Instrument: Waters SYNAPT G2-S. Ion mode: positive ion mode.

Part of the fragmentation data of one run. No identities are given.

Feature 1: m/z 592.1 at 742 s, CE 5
#MZ	I
63.1	17.6
67.7	18.1
70.3	17.1
74.0	19.8
95.7	18.5
100.2	18.1
109.6	17.6
123.5	19.9
161.1	29.6
192.3	21.8
207.5	18.1
267.1	17.1
326.8	18.1
343.3	18.5
353.1	20.8
408.9	19.9
530.2	23.1
561.0	23.1
575.1	100.0
576.1	30.2
576.1	24.4
592.1	42.1

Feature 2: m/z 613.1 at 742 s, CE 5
#MZ	I
84.3	4.7
104.8	4.2
133.1	5.2
139.4	4.8
166.3	4.0
206.1	5.7
227.2	41.8
227.6	4.3
262.3	6.1
263.9	6.8
315.0	4.2
343.6	5.9
435.6	4.0
487.7	4.5
526.1	5.2
548.7	4.0
552.9	4.0
568.1	5.4
597.4	6.4
605.5	5.9
613.1	100.0
613.4	4.5

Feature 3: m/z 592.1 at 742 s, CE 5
#MZ	I
60.0	4.8
64.7	3.8
74.5	2.9
163.3	4.2
327.9	3.5
345.8	3.3
369.8	4.8
370.2	6.5
371.5	5.6
411.4	5.0
415.0	2.9
427.9	4.8
486.0	6.5
546.6	7.5
563.7	6.0
574.7	4.8
575.1	100.0
575.8	2.9
576.1	35.9
583.3	4.6
592.1	25.0
592.4	8.4

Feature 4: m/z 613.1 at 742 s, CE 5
#MZ	I
227.2	77.1
227.6	17.0
228.2	30.7
238.0	17.9
354.1	11.9
378.0	16.1
432.7	13.3
466.8	17.9
469.4	14.7
528.9	11.0
530.4	20.6
568.2	15.6
577.1	10.6
590.0	15.6
593.5	12.8
593.9	21.6
597.4	16.1
607.0	17.0
608.8	16.5
611.1	22.9
613.1	68.7
613.1	100.0

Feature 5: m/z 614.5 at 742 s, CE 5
#MZ	I
69.7	13.7
85.9	10.0
119.2	9.8
120.6	12.4
159.8	11.9
178.5	15.3
197.5	12.4
227.2	48.1
321.3	10.3
333.2	12.4
386.9	12.2
390.8	12.4
437.3	10.0
490.8	12.2
499.8	14.0
578.6	9.8
597.4	9.9
598.4	10.6
607.5	23.3
614.1	17.4
614.2	10.3
614.5	100.0

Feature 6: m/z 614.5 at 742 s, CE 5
#MZ	I
53.7	39.1
109.1	8.4
123.4	11.3
210.0	8.4
227.2	100.0
253.6	9.7
296.2	17.3
336.1	10.1
356.9	13.0
360.3	8.8
468.0	8.4
485.8	13.5
543.8	17.7
543.9	10.5
554.5	13.5
568.6	12.6
597.4	41.7
611.2	10.9
614.1	25.3
614.1	54.7
614.5	51.2
614.5	77.9

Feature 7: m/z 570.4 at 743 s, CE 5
#MZ	I
76.0	30.9
84.5	31.6
107.6	34.4
109.9	33.7
125.7	25.3
145.3	23.9
157.4	28.8
170.2	30.9
222.7	42.1
226.3	31.6
227.2	26.7
227.4	33.0
240.5	29.5
252.5	29.5
308.1	47.1
385.8	37.2
426.9	37.2
436.2	26.7
519.9	26.0
525.3	24.6
560.6	32.3
570.4	100.0

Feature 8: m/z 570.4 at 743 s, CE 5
#MZ	I
89.0	27.1
96.8	20.8
98.5	45.8
112.3	21.9
120.5	49.0
132.8	20.8
175.5	18.8
181.6	21.9
184.6	32.3
223.8	25.0
227.2	100.0
269.5	18.8
278.7	20.8
356.3	62.5
391.4	20.8
407.8	22.9
435.6	18.8
466.4	33.3
470.7	35.4
542.6	30.2
553.4	60.4
570.4	95.9

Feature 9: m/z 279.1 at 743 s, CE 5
#MZ	I
52.2	4.1
65.1	5.8
77.2	4.0
89.9	3.4
94.6	6.4
98.9	6.9
107.5	5.3
125.4	3.7
167.3	5.0
173.0	6.9
173.3	3.8
186.1	3.5
190.7	4.6
201.0	28.7
202.1	7.2
205.7	3.8
214.4	3.8
232.1	5.0
276.7	4.7
277.2	4.1
279.1	100.0
279.2	3.6

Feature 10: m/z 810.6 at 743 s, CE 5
#MZ	I
57.3	46.9
120.0	84.4
144.8	85.9
246.4	37.5
253.6	37.5
352.4	64.1
353.2	79.7
402.9	45.3
406.2	39.1
446.0	40.6
460.6	40.6
467.4	53.1
468.9	46.9
516.9	100.0
543.4	70.3
602.4	70.3
636.3	39.1
667.6	39.1
793.5	39.1
804.0	51.6
810.6	40.6
810.6	45.3

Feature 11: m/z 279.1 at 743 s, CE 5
#MZ	I
52.2	2.0
59.6	2.0
97.2	2.3
135.4	3.2
151.0	2.4
173.1	2.8
176.6	2.1
195.0	13.1
195.1	5.1
198.0	2.1
201.0	29.2
202.1	4.6
213.0	3.0
223.5	2.0
225.7	2.1
245.4	4.2
279.1	100.0
279.2	5.0
279.2	2.1

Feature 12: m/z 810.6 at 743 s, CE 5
#MZ	I
63.4	8.5
89.1	6.5
114.3	100.0
157.3	18.4
443.0	12.9
505.3	6.3
639.0	8.1
642.9	7.8
664.8	8.1
680.0	8.9
703.3	9.2
776.2	6.3
791.9	10.7
795.9	5.5
806.0	14.8
810.6	23.3
810.9	7.4

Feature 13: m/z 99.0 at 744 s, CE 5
#MZ	I
56.5	15.8
56.5	17.1
57.2	13.2
57.6	14.0
58.0	15.8
61.1	30.7
64.3	100.0
66.7	14.8
66.8	19.3
78.4	21.1
80.7	20.2
81.7	20.2
89.6	16.7
94.5	16.7
99.1	13.2

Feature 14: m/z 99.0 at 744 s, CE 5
#MZ	I
82.9	100.0

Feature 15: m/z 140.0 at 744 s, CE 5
#MZ	I
51.3	8.2
63.1	10.4
65.0	10.9
73.0	32.7
85.3	15.8
94.6	10.4
95.1	20.1
98.1	31.6
99.0	100.0
101.0	17.4
101.7	8.7
106.6	43.0
108.6	15.3
115.9	14.7
118.3	10.4
121.5	15.8
121.6	16.3
121.8	10.4
130.2	10.4
136.9	10.4
140.0	35.3
140.1	11.4

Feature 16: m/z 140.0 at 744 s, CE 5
#MZ	I
50.1	32.0
76.0	38.0
99.0	78.0
134.3	100.0
140.0	52.0
140.1	40.6
140.1	33.4

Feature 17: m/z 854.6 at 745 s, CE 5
#MZ	I
54.7	32.5
55.3	30.0
74.3	33.2
75.0	34.2
193.2	31.7
199.2	35.0
325.0	100.0
357.3	48.3
398.9	32.5
402.7	31.7
439.2	49.2
463.8	40.0
509.8	32.5
533.9	35.8
635.1	31.7
637.6	35.8
650.3	40.0
768.3	39.2
773.1	40.0
836.0	33.3
838.4	35.8
854.6	43.3

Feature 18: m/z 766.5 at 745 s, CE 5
#MZ	I
93.6	21.9
133.1	26.0
151.8	17.7
152.8	31.3
152.9	15.9
155.1	28.9
280.7	15.9
303.5	26.6
340.2	18.9
361.9	32.5
446.7	17.7
452.4	32.5
467.7	19.5
506.9	17.1
521.2	20.1
569.2	23.0
569.5	18.9
605.0	25.4
665.9	23.0
731.2	18.3
766.5	100.0
766.6	30.8

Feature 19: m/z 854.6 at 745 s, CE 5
#MZ	I
65.0	18.4
89.9	29.6
102.9	19.4
307.0	23.5
335.8	57.1
342.8	21.4
349.8	44.9
354.3	21.4
372.9	19.4
523.6	37.7
540.8	30.6
568.4	19.4
593.4	21.4
605.0	22.4
609.7	32.6
623.2	59.2
648.8	69.4
712.3	19.4
740.6	23.5
833.9	19.4
854.6	100.0
854.6	39.8

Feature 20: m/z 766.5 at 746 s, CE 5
#MZ	I
150.5	6.7
176.9	8.9
177.0	7.1
279.2	11.5
601.2	15.5
739.3	9.3
749.5	10.2
750.5	8.4
766.6	100.0

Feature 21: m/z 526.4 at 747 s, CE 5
#MZ	I
59.0	16.1
89.8	8.4
118.8	23.2
119.4	9.4
127.0	13.0
134.6	10.2
137.9	13.3
155.9	8.4
201.1	9.4
227.2	100.0
228.2	9.4
321.5	9.7
323.6	15.6
378.0	15.3
431.6	13.0
465.4	8.9
466.0	8.9
486.8	9.7
495.4	10.2
509.4	11.5
510.4	11.5
526.4	73.8

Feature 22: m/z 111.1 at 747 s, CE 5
#MZ	I
50.4	14.7
51.9	13.7
96.0	13.7
111.1	100.0

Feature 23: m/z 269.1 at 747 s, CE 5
#MZ	I
83.3	6.4
108.6	11.9
129.1	6.9
173.1	7.3
177.2	9.6
184.0	11.0
187.0	10.1
205.4	7.8
215.0	6.9
230.2	17.9
240.1	11.9
262.2	7.3
269.1	12.4
269.1	100.0
269.1	27.3

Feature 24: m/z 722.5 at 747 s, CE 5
#MZ	I
248.2	52.0
290.7	38.7
397.3	41.3
420.0	22.7
479.7	33.3
491.9	26.7
500.6	38.7
521.7	20.0
542.3	26.7
545.8	22.7
548.7	25.3
562.9	37.3
657.7	21.3
657.9	25.3
674.6	38.7
705.5	26.7
722.5	33.8
722.5	100.0

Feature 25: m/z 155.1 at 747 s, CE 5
#MZ	I
91.8	84.6
110.1	100.0

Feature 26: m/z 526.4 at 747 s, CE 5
#MZ	I
135.3	4.2
220.2	2.8
227.2	100.0
228.2	6.0
229.2	4.6
232.7	4.0
256.4	4.4
273.7	3.8
305.1	5.4
438.2	3.0
505.9	5.8
509.4	5.6
511.1	5.4
526.4	4.0
526.4	15.1
526.4	42.5
526.5	11.0

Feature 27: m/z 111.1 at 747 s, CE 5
#MZ	I
71.2	33.9
97.1	34.5
111.1	100.0

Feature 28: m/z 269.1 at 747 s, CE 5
#MZ	I
67.2	24.4
117.1	31.1
184.0	16.8
213.0	26.9
227.1	17.7
239.2	16.0
241.1	26.9
269.1	100.0
269.2	16.0
269.3	51.3

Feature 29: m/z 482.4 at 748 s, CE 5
#MZ	I
55.2	65.6
62.9	15.9
72.0	25.1
79.3	17.4
96.4	19.5
118.8	16.9
145.1	16.9
160.1	16.9
178.7	17.4
227.2	100.0
228.2	23.6
282.4	25.1
290.8	28.7
334.6	20.0
337.7	20.0
387.8	17.4
409.9	18.5
434.2	24.6
464.3	21.0
467.4	31.3
482.4	17.4
482.4	25.8

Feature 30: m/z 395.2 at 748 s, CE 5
#MZ	I
99.1	45.9
123.1	17.7
167.0	16.5
206.2	21.2
206.5	69.4
226.0	21.2
267.1	35.3
299.2	36.5
303.9	28.2
315.2	29.4
322.9	29.4
344.7	27.1
355.2	32.9
376.6	27.1
387.0	37.6
395.2	100.0

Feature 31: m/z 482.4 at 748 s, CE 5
#MZ	I
125.1	14.7
126.9	7.8
136.0	8.3
225.1	7.8
225.4	7.3
227.2	100.0
227.2	14.3
228.2	22.5
400.1	9.3
423.3	16.6
441.3	7.8
465.3	9.3
465.4	14.7
466.4	8.3
469.7	7.3
482.3	6.8
482.4	41.5

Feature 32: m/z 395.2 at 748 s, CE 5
#MZ	I
81.1	64.3
148.5	46.8
239.1	73.1
269.1	43.9
351.3	55.6
355.2	49.7
365.2	46.8
386.5	49.7
395.2	100.0
395.2	46.8
395.3	76.0

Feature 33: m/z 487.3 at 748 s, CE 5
#MZ	I
74.1	22.7
83.4	22.0
88.4	21.5
92.9	20.4
126.1	17.5
126.3	18.0
165.5	16.9
181.6	15.7
195.0	16.9
214.8	16.3
228.2	27.3
258.4	21.5
271.8	20.4
276.2	55.9
281.7	18.0
348.7	16.9
352.6	18.6
367.8	16.3
397.2	18.0
427.8	23.3
479.2	17.5
487.3	100.0

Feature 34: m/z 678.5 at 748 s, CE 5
#MZ	I
106.7	31.7
128.2	31.7
227.0	30.2
241.6	34.9
341.0	28.6
372.7	33.3
386.2	44.4
387.3	44.4
451.4	31.7
451.4	31.7
460.4	41.3
500.8	88.9
565.8	31.7
571.5	31.7
572.3	50.8
576.6	36.5
616.2	71.4
631.9	47.6
643.3	39.7
657.0	55.6
676.8	50.8
678.5	100.0

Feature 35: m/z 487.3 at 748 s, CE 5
#MZ	I
79.6	25.8
207.5	15.0
268.1	26.8
273.7	16.1
282.9	17.2
295.7	22.5
298.9	34.4
384.6	37.6
448.3	23.6
461.6	27.9
469.0	20.4
469.1	19.3
471.3	29.0
482.9	40.8
487.2	23.6
487.3	62.1
487.3	100.0

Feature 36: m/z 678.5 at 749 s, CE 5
#MZ	I
175.8	20.0
179.0	20.9
288.7	14.3
302.4	20.0
308.6	65.7
328.8	17.1
335.7	41.9
351.0	100.0
353.4	15.2
354.6	14.3
356.4	18.1
379.3	83.8
469.0	51.4
524.3	26.7
542.4	16.2
569.0	59.0
600.5	23.8
603.6	34.3
615.6	22.9
675.9	27.6
676.4	14.3
678.5	74.3

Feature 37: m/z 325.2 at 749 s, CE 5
#MZ	I
50.8	43.1
89.8	48.6
96.5	87.5
97.0	52.7
102.9	45.8
110.4	95.8
114.8	100.0
116.0	55.6
162.1	47.2
168.1	43.1
169.3	47.2
175.0	44.4
175.5	54.2
185.4	43.1
200.6	44.4
236.9	45.8
265.7	56.9
284.0	51.4
284.1	47.2
294.0	43.1
325.1	68.0
325.2	65.2

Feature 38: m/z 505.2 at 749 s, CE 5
#MZ	I
53.8	54.4
100.8	26.6
109.9	20.3
136.4	49.4
155.1	30.4
227.2	20.3
247.2	20.3
269.5	36.7
295.1	100.0
319.2	21.5
339.0	20.3
339.3	62.0
371.2	30.4
384.7	30.4
441.8	24.0
471.1	36.7
475.7	36.7
487.4	27.9
492.0	22.8
505.2	72.2
505.2	26.6
505.3	31.0

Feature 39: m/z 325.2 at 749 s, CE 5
#MZ	I
56.2	25.0
62.5	19.0
74.8	20.3
128.8	19.0
132.3	32.6
143.1	40.5
149.6	22.8
150.7	30.4
171.5	43.0
182.5	38.0
197.1	67.1
203.6	21.5
210.2	19.0
216.9	35.4
243.9	29.1
256.1	36.7
295.2	39.2
299.0	22.8
299.9	32.9
325.2	17.7
325.2	100.0

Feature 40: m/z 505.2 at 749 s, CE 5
#MZ	I
64.0	63.5
150.0	41.3
150.0	85.7
284.3	100.0
347.2	23.8
371.7	33.3
392.7	63.5
416.9	22.2
419.2	31.7
431.5	58.7
465.6	60.3
480.8	28.6
481.3	23.8
505.2	31.7
505.3	39.7
505.3	41.3
505.5	27.0

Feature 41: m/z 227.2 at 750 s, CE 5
#MZ	I
50.1	20.6
52.9	20.6
58.9	13.4
72.1	23.7
78.4	13.6
82.3	27.2
108.9	13.6
123.5	45.8
154.3	14.1
168.1	15.1
170.1	14.6
170.8	17.1
178.9	35.2
179.1	13.6
180.0	15.6
196.9	14.1
198.1	20.6
207.9	16.6
210.1	17.1
213.5	18.1
227.2	100.0
227.2	13.8

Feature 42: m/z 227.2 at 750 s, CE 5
#MZ	I
92.0	9.5
95.1	8.9
102.0	24.3
117.0	8.9
142.5	16.0
150.4	20.8
165.2	13.6
208.8	8.9
217.9	15.4
227.2	13.6
227.2	40.6
227.2	100.0

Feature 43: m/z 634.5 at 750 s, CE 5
#MZ	I
63.3	24.4
64.3	30.8
89.3	48.7
133.9	27.6
148.6	42.3
155.0	30.8
180.3	25.6
225.4	45.5
262.0	33.3
288.4	30.1
310.7	30.1
317.8	33.3
364.4	31.4
426.7	37.8
431.5	27.6
448.2	40.4
511.8	28.2
528.8	26.9
536.5	39.7
594.3	30.8
599.6	25.6
634.5	100.0

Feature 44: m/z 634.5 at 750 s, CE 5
#MZ	I
135.5	23.5
139.7	37.2
145.1	28.8
165.1	37.9
188.7	25.0
208.1	25.8
225.0	25.0
261.4	19.7
317.6	24.3
355.3	28.8
358.3	21.2
402.6	26.5
416.8	20.5
444.7	25.0
574.4	20.5
578.0	25.8
596.1	28.8
617.4	20.5
618.4	25.0
634.5	100.0
634.5	27.6
634.5	28.3

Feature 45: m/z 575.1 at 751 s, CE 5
#MZ	I
55.6	63.6
123.9	40.4
183.8	35.9
246.8	35.0
248.8	42.2
261.9	33.2
262.5	30.5
291.8	72.7
320.2	31.4
354.6	31.4
365.1	46.6
370.1	48.4
382.2	41.3
430.1	31.4
510.3	45.8
524.8	59.2
538.5	32.3
547.6	88.8
575.1	100.0
575.1	65.8
575.3	38.6
575.3	33.2

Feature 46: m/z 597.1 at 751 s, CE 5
#MZ	I
71.9	23.5
149.9	37.3
208.5	24.3
234.1	33.3
250.0	42.2
251.2	34.9
252.0	23.5
274.7	37.3
283.0	26.0
294.3	21.1
319.9	40.6
348.4	31.6
360.6	21.1
406.5	30.0
433.2	21.1
461.7	22.7
522.7	21.1
546.7	47.0
557.8	36.5
565.0	19.5
597.1	100.0
597.4	22.7

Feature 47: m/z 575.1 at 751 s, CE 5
#MZ	I
98.4	34.2
106.7	31.6
118.1	36.8
148.5	47.4
272.9	25.0
404.7	42.1
408.1	23.7
428.7	32.9
487.4	46.0
509.9	54.0
512.6	22.4
534.1	19.7
545.4	55.3
565.9	18.4
574.9	30.3
575.1	100.0
575.3	44.7
575.5	25.0

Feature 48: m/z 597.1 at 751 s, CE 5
#MZ	I
125.8	34.9
201.5	20.8
225.1	14.1
227.2	35.8
356.2	13.2
378.8	15.1
438.3	14.1
552.9	21.7
559.0	24.5
597.1	100.0
597.2	46.0
597.3	19.5

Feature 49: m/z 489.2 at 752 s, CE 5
#MZ	I
103.4	24.5
111.7	17.0
114.1	19.7
126.4	20.5
171.0	30.1
181.9	27.1
198.7	20.1
227.4	28.8
287.5	18.3
300.3	16.2
304.5	20.1
314.9	17.0
325.9	16.6
327.3	20.1
334.1	26.2
334.6	39.7
345.1	33.2
467.0	23.1
469.0	24.0
474.9	21.8
481.3	20.1
489.2	100.0

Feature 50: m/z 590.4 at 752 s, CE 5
#MZ	I
68.9	15.3
83.5	17.8
91.2	32.3
93.8	31.5
147.1	55.7
155.4	16.1
173.4	26.6
174.5	25.8
183.6	17.0
206.9	15.3
246.1	17.8
292.2	22.6
303.5	39.6
342.3	33.9
424.2	19.4
433.8	27.4
441.6	19.4
451.0	14.5
573.4	19.4
575.1	100.0
575.4	23.4
590.4	29.9

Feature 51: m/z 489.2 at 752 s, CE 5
#MZ	I
83.7	12.1
135.0	13.1
138.6	26.2
207.0	7.3
226.1	10.0
252.2	7.3
263.2	17.3
326.8	7.9
365.9	21.5
370.2	7.3
374.5	11.5
387.5	17.8
418.2	16.2
429.4	9.4
447.3	14.1
460.4	8.9
471.3	21.5
472.3	7.9
489.1	10.5
489.2	100.0
489.3	11.5
489.3	13.1

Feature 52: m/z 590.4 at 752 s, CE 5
#MZ	I
52.9	13.8
68.8	12.0
72.2	9.4
76.0	20.1
87.9	11.3
123.4	12.0
208.3	10.1
211.1	12.0
213.3	14.5
220.6	9.4
291.2	10.1
381.0	10.7
447.3	10.7
448.5	18.9
470.5	19.5
529.8	16.4
573.4	47.8
575.1	9.8
575.1	30.4
590.3	33.3
590.4	100.0
590.5	24.5

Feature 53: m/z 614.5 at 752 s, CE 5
#MZ	I
66.7	37.6
73.6	39.1
110.9	41.5
127.2	39.1
146.4	35.6
149.3	36.8
168.9	66.4
191.6	36.8
212.4	37.9
214.3	41.5
227.2	100.0
267.6	35.6
294.1	41.5
358.1	47.4
385.3	40.3
469.8	45.1
470.5	62.8
560.7	43.9
582.4	40.3
586.7	49.8
609.4	41.5
614.5	96.0

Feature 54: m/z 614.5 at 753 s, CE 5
#MZ	I
76.6	8.5
142.9	10.1
184.9	27.8
188.0	12.5
273.4	100.0
335.3	9.3
383.3	7.7
397.2	14.5
397.3	8.5
401.4	10.5
402.2	12.9
402.3	16.1
477.0	8.1
495.5	20.6
523.4	12.1
544.9	8.1
567.6	12.5
570.0	8.5
579.4	8.9
597.4	12.9
614.5	57.7
614.6	8.9

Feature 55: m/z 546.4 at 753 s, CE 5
#MZ	I
67.9	38.5
75.5	59.0
84.9	40.8
85.5	73.5
98.3	39.8
100.7	40.8
108.6	100.0
125.3	57.9
149.6	49.4
215.9	56.6
293.4	50.6
294.4	44.6
306.7	66.3
398.3	54.2
398.6	44.6
419.4	39.8
473.6	51.8
484.4	80.8
499.1	49.4
526.7	51.8
529.4	94.0
546.4	97.6

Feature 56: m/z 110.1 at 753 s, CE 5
#MZ	I
75.5	68.2
110.1	100.0

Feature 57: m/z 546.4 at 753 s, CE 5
#MZ	I
51.4	8.5
87.0	13.3
88.8	11.2
284.4	10.1
291.2	9.0
292.2	14.9
311.7	13.8
323.7	17.6
324.8	9.0
324.9	8.0
345.9	12.8
353.2	11.7
493.2	8.5
530.4	10.1
530.4	19.2
530.6	12.2
546.4	100.0

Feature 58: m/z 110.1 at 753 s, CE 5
#MZ	I
55.5	55.2
66.0	100.0
75.3	43.1
84.1	44.4
99.0	24.1

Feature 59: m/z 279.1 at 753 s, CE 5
#MZ	I
55.3	3.2
56.9	3.2
61.1	3.1
64.8	3.6
82.9	3.5
92.6	3.1
106.4	2.6
107.6	3.3
109.2	3.0
128.5	3.7
131.7	3.8
138.9	2.7
165.6	4.6
173.1	3.0
186.5	3.1
201.0	15.6
202.1	6.0
214.1	3.8
216.1	5.3
217.6	5.3
224.7	3.4
279.1	100.0

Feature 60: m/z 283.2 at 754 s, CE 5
#MZ	I
66.4	43.1
66.9	22.4
68.1	64.1
72.8	23.9
94.2	35.8
95.1	32.9
99.1	94.1
102.0	52.3
117.5	52.3
137.1	33.9
137.4	32.9
169.3	40.3
185.0	26.9
205.4	26.9
213.0	43.3
214.0	31.4
215.9	25.4
231.0	23.9
241.3	28.4
252.3	59.8
283.2	63.5
283.2	100.0
